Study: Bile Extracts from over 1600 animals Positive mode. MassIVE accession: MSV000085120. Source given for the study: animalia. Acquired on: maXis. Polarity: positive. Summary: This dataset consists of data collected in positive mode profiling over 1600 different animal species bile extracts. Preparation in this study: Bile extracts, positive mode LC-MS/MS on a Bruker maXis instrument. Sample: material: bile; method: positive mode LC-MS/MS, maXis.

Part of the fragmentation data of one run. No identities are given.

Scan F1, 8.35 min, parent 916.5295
- Major: 146.982	721.479	780.552	781.561
- Moderate: 184.071	575.510	597.483	598.497	599.493	722.488	723.485	782.573
- Minor: 226.942	599.535

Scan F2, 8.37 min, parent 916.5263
- Major: 146.980	597.486	721.479	780.547	781.553
- Moderate: 184.072	575.490	598.460	598.492	599.481	722.494	780.411	782.563	783.574

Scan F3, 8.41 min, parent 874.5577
- Major: 146.983	623.500	747.492	749.510	806.564	807.572	808.583
- Moderate: 164.991	184.074	624.480	624.511	748.494	750.510	809.576

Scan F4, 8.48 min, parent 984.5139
- Major: 721.480	780.552	781.551
- Moderate: 146.984	184.078	575.510	597.482	722.479	782.554	783.566
- Minor: 147.993	598.480	723.479	849.547

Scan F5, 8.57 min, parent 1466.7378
- Major: 780.551	781.554
- Moderate: 721.470	782.565	783.570
- Minor: 722.487	723.500	782.411

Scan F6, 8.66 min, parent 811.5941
- Major: 146.983	184.074
- Moderate: 625.509	626.521	808.577
- Minor: 185.077	603.531	624.508	627.536	749.506	750.506	751.523	807.564	809.587

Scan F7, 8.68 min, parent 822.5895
- Major: 146.984	184.076
- Moderate: 617.552	623.501	635.509	636.481	636.514	639.531	640.494	640.537	759.485	763.532	822.590
- Minor: 637.486

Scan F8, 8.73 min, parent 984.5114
- Major: 146.985	721.476	780.551	781.552	782.554
- Moderate: 184.081	575.494	597.493	598.485	722.475	723.499	781.469	783.573	806.543

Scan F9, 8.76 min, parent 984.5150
- Major: 146.984	780.551	781.552
- Moderate: 184.072	226.955	597.480	721.486	722.478	723.502	782.560	783.564	806.565
- Minor: 436.870	575.504

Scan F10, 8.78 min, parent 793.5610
- Major: 146.983	184.075
- Moderate: 185.079	597.487	598.482	623.504	721.471	737.479	747.482	780.542	781.551	782.563
- Minor: 599.480	748.490

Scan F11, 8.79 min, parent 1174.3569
- Major: 184.075	780.554	781.553	806.570
- Moderate: 721.485	780.478	782.562	783.544	783.574	784.581	804.560	807.537	807.578	808.567

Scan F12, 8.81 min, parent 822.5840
- Major: 146.983	184.073
- Moderate: 185.077	226.954	617.549	623.512	636.507	639.521	640.533	643.448	763.517	808.575
- Minor: 164.992	617.503

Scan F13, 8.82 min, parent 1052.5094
- Major: 780.549	781.560
- Moderate: 146.984	597.453	597.488	721.466	721.503	723.504	780.442	781.485	782.576	783.569	806.552
- Minor: 776.508

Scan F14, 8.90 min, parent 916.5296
- Major: 146.982	597.477	721.484	780.546	781.551
- Moderate: 575.496	578.509	598.497	599.490	721.375	721.420	722.463	780.416	782.563

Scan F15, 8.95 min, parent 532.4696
- Major: 532.463
- Moderate: 135.005	158.967	190.921	200.956
- Minor: 134.020	226.959

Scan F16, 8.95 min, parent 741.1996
- Major: 167.053	299.060
- Moderate: 149.044	184.076	225.044	239.092	281.051	300.060	301.058	355.076	359.027	360.028	361.030	415.027

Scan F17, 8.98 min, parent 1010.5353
- Major: 146.985	806.571	807.574	808.579
- Moderate: 184.073	226.952	623.498	747.493	748.478	749.536	780.498	806.483	808.473	808.540

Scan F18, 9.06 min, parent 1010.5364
- Major: 747.512	806.569	807.581	808.493	808.574
- Moderate: 146.982	226.957	623.496	748.481	780.563	808.344	809.465	809.576	810.613

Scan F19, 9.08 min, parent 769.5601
- Major: 146.986	184.075
- Moderate: 100.113	198.090	226.949	563.507	585.484	624.512	625.513	709.476
- Minor: 573.491	586.482	586.510	710.471

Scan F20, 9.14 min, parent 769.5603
- Major: 184.074
- Moderate: 100.117	146.982	198.088	226.953	573.487	585.479	624.503	625.510
- Minor: 95.089	362.930	563.507	564.505	709.484

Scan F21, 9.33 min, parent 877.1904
- Major: 146.983	359.056	467.102	541.122	542.119	623.493	806.575	808.492
- Moderate: 433.073	543.120	747.499	748.500	807.580	809.502

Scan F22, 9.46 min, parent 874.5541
- Major: 146.983	226.954	623.496	747.497	806.570	808.485
- Moderate: 601.516	624.511	747.443	748.492	749.514	807.571	808.562	809.505

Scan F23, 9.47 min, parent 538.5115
- Major: 264.266
- Moderate: 200.952	252.270	265.267	282.283
- Minor: 236.239	256.259	265.203	266.266	283.251	283.286	284.295

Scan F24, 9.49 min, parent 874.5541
- Major: 146.984	226.955	623.494	747.501	806.573	807.578	808.574
- Moderate: 601.514	624.509	625.505	748.504	749.501	808.433	808.499

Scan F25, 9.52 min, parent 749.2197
- Major: 184.074	749.215
- Moderate: 146.982	200.954	216.927	226.954	569.460
- Minor: 218.925	270.982	547.462	548.476	693.402	709.400	711.375

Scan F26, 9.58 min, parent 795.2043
- Major: 100.115	184.074	198.089	226.955	795.206
- Moderate: 146.984	200.955	216.923	589.523	599.499	611.503	623.517	666.494	736.482

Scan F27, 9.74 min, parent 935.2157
- Major: 931.226	932.224	933.225
- Minor: 226.948

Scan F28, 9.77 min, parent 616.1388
- Major: 616.137
- Moderate: 239.091	287.009	356.069	357.066	358.062
- Minor: 167.052	240.096	241.087	242.089	286.011	300.061	301.056	302.060

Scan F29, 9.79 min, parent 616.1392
- Major: 616.137
- Moderate: 158.962	167.054	168.059	226.948	239.097	241.093	287.010	300.057	301.065	356.054	357.052
- Minor: 216.931	420.984

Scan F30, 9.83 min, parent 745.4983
- Major: 184.075	200.954
- Moderate: 135.005	158.965	198.094	216.920	226.948	270.973	336.925	685.418
- Minor: 198.059	549.473	550.505	685.370

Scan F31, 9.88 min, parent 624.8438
- Major: 622.029
- Moderate: 158.970	200.956	216.921	218.921	226.953	340.356	539.986	623.028
- Minor: 216.894	294.941	352.891	475.992	477.998

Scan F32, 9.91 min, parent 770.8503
- Major: 184.074	226.952
- Moderate: 100.115	146.983	184.037	198.092	294.926	294.945	362.927
- Minor: 158.969	200.953	430.920	573.487	575.495

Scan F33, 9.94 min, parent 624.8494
- Major: 226.951	622.032
- Moderate: 158.964	200.950	216.924	475.999	478.003	539.992	558.023	623.021
- Minor: 291.936	413.969	457.978	621.868

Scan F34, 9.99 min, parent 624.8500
- Major: 226.950	622.031
- Moderate: 158.965	200.958	216.919	218.922	340.345	539.986	622.997	623.039
- Minor: 311.294	415.977	540.018	558.016

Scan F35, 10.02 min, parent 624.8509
- Major: 226.953	622.028
- Moderate: 158.969	216.920	218.909	311.296	340.352	539.997	558.023	623.026
- Minor: 226.920	287.917	477.993	621.915

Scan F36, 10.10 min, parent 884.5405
- Major: 226.954	816.550	817.549
- Moderate: 158.964	200.958	216.928	270.957	270.980	336.932	352.895	362.927	474.949	816.414	818.561

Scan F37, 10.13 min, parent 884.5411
- Major: 816.547	817.551
- Moderate: 200.953	226.952	270.970	818.560
- Minor: 336.913	352.905	362.919	404.913	560.322	816.332	816.413	817.248

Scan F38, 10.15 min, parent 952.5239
- Major: 226.947	816.556	817.554
- Moderate: 100.116	200.952	216.923	336.924	362.929	404.927	752.516	816.383	816.439	817.429	818.562

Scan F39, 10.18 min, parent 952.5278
- Major: 226.954	816.548	817.546
- Moderate: 200.949	216.927	270.965	336.918	362.910	472.892	816.405	817.472	818.568
- Minor: 242.036	817.378

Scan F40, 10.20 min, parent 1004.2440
- Major: 1004.245
- Minor: 158.969	226.951	285.002	299.064	355.065	357.066	359.028	360.013	372.100	373.100	429.084	430.911	806.546

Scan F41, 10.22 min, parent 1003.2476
- Major: 1003.245
- Minor: 226.951	239.094	299.063	355.068	356.069	357.065	359.019	360.025	361.028	371.101	372.096	373.084	431.079

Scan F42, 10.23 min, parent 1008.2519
- Major: 1004.250	1005.246	1006.245
- Moderate: 1008.246
- Minor: 226.952	806.566	816.548	1003.247	1004.062

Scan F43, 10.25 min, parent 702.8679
- Major: 226.954
- Moderate: 158.967	184.074
- Minor: 184.984	227.949	228.952	294.929	362.890	362.940	430.907

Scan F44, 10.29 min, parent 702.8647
- Major: 226.952
- Moderate: 158.966	184.075
- Minor: 227.952	294.932	362.914

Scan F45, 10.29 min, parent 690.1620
- Major: 690.161
- Moderate: 216.926	226.954	357.061
- Minor: 158.967	225.049	239.096	242.096	359.028	359.076	360.039	361.017	362.027	432.091

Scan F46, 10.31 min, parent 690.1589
- Major: 690.160
- Moderate: 158.967	200.956	216.923	226.952	357.063	360.021
- Minor: 239.097	240.098	355.057	361.033	362.028	686.441	687.448

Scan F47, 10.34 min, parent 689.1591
- Major: 689.163
- Moderate: 167.055	216.923	226.948	239.099	299.065	357.070	359.034	360.027	361.016	430.070	431.088	685.439	686.447

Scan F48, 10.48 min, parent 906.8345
- Major: 226.951	430.916
- Moderate: 158.970	294.936	362.925	498.897
- Minor: 200.953	227.961	270.981	298.024	336.932	362.821	498.843	597.479

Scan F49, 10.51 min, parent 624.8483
- Major: 216.922	226.952	622.027
- Moderate: 135.007	158.966	200.959	340.355	393.966	475.989	540.009	621.943	623.011
- Minor: 218.926	331.962

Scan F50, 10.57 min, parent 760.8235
- Major: 184.073
- Moderate: 216.921	226.952
- Minor: 158.969	185.073	200.952	218.920	270.981	420.884

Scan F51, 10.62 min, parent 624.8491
- Major: 226.954	622.032
- Moderate: 158.964	216.928	218.921	540.007	623.038
- Minor: 200.954	226.907	294.944	393.947	415.977	477.994	540.992

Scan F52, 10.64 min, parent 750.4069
- Major: 709.380	710.376	711.377
- Moderate: 146.983	184.081	226.955	569.456	616.552	712.383
- Minor: 135.001	547.479	569.408	616.476	693.442

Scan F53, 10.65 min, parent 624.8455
- Major: 216.923	226.951	622.032
- Moderate: 158.968	200.952	218.919	311.291	477.990	540.013	623.038
- Minor: 373.969	393.947	455.991	475.985

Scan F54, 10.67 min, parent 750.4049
- Major: 709.374	710.386	711.381
- Moderate: 146.985	184.079	226.946	712.378
- Minor: 158.966	216.921	547.473	569.454	616.539	693.441	750.416

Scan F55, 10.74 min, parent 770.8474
- Major: 198.089	226.952
- Moderate: 184.073	362.917	575.507
- Minor: 100.113	146.982	158.964	227.955	294.931	363.435	430.903	576.504

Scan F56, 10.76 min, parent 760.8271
- Major: 184.074	226.951
- Moderate: 185.075	216.923
- Minor: 158.966	200.956	218.912	226.912	270.972	352.896	362.924

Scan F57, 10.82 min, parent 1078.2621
- Major: 1078.262
- Moderate: 226.953	806.567
- Minor: 146.983	355.073	357.071	359.030	362.919	372.104	430.915	747.484	807.564	808.573	810.595

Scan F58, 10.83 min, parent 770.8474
- Major: 226.951
- Moderate: 158.964	184.072	198.089	362.923	575.508
- Minor: 100.114	109.096	226.891	239.211	294.934	430.917	498.893	576.502

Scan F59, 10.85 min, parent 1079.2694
- Major: 1077.269	1079.269
- Minor: 806.558	807.563	1077.008

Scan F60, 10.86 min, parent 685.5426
- Major: 317.208
- Moderate: 226.952	318.214
- Minor: 158.962	226.921	317.128	319.210	320.214	617.574
